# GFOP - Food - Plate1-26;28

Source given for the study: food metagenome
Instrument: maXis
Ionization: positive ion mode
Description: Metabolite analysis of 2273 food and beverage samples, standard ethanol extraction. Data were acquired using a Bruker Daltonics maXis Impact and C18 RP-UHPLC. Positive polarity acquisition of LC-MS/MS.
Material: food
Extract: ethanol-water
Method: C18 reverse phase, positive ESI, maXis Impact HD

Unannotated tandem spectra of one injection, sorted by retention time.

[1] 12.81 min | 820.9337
117.0930 32
175.1341 29
409.2733 52
438.2986 76
438.7995 36
467.3178 65
467.8182 34
496.3387 100
496.8400 37
505.3425 30
525.3600 63
525.8632 32
554.3824 52
583.4022 49
612.4276 48
679.4683 29
737.5160 38
795.5632 45

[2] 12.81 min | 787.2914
117.0919 6
175.1381 7
409.2760 5
438.2959 5
447.3020 5
467.3198 7
496.3384 7
519.3373 7
525.3593 11
525.8585 5
554.3843 7
583.4030 9
680.4570 6
699.4854 5
743.5189 5
754.2670 7
754.5223 6
787.2924 100

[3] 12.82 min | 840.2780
117.0928 64
175.1367 48
371.2453 48
380.2515 53
409.2741 50
438.2939 80
467.3188 100
467.8176 81
496.3405 94
496.8415 48
525.3582 62
525.8605 52
554.3842 57
583.4000 84
612.4272 49
612.9224 50
679.4703 48
795.5592 56

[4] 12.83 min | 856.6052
409.2740 4
431.2896 3
438.2939 3
460.3072 3
467.3171 4
489.3272 5
496.3360 4
496.8405 3
518.3528 4
525.3585 3
525.8597 3
547.8761 3
554.3805 3
576.3954 3
605.4155 3
612.4257 3
634.4373 3
856.6050 100

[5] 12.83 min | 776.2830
117.0915 5
232.1339 4
409.2750 6
438.2940 6
447.2988 4
467.3162 5
467.8211 5
496.3401 9
496.8425 5
525.3596 7
554.3798 7
583.4042 5
612.9257 4
658.4326 4
687.4573 5
771.4883 4
774.5301 4
776.2833 100

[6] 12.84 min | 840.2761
117.0938 38
380.2524 38
409.2732 50
409.7768 33
438.2923 80
467.3166 100
496.3418 76
496.8391 34
525.3558 42
525.8581 35
554.3822 60
583.4050 44
612.4230 36
737.5190 41
822.5820 31
823.8171 38
824.0685 32
837.5872 31

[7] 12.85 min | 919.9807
99.0817 3
117.0929 4
175.1357 3
307.2685 2
409.2700 3
439.2855 3
467.3160 3
468.3054 4
496.3387 3
497.3257 3
526.3554 3
554.3830 2
555.3699 3
584.3943 3
613.4130 4
642.4376 2
671.9584 2
919.9796 100

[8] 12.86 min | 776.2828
175.1367 7
186.1270 4
409.2708 6
438.2986 9
438.7980 5
467.3171 8
496.3350 8
496.8343 5
504.6601 4
524.3425 6
525.3610 9
525.8600 4
554.3808 5
583.9022 4
612.4213 6
641.4476 4
716.4727 4
776.2820 100

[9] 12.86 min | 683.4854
117.0952 44
233.1797 36
431.2820 40
438.2905 56
438.7969 36
467.3208 66
467.8200 45
475.3126 43
496.3387 91
504.3321 40
525.3583 46
554.8904 37
563.3760 36
612.4175 52
681.0594 37
681.2592 54
681.4685 100
681.6672 42

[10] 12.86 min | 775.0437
117.0906 36
351.2277 33
409.2740 45
438.2967 48
467.3148 47
496.3391 60
496.8357 47
525.3583 66
525.8638 42
543.3539 34
554.8818 43
583.3995 47
583.9023 38
612.4277 54
641.4438 46
754.2720 62
754.5190 100
754.7742 81

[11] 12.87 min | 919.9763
99.0814 3
117.0921 3
157.1205 2
439.2872 2
467.3159 3
497.3251 3
525.3583 3
526.3505 3
554.3788 3
555.3736 4
583.4011 3
613.4117 3
613.9158 3
642.4347 3
671.4592 3
795.5541 2
871.6168 2
919.9783 100

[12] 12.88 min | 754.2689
115.0777 3
117.0925 4
175.1373 3
380.2499 3
409.2777 3
438.2961 5
447.2975 3
460.3109 3
467.3179 4
489.3318 3
496.3388 4
533.3526 3
554.3780 3
576.3994 3
583.9030 3
585.3805 3
679.4551 3
754.2680 100
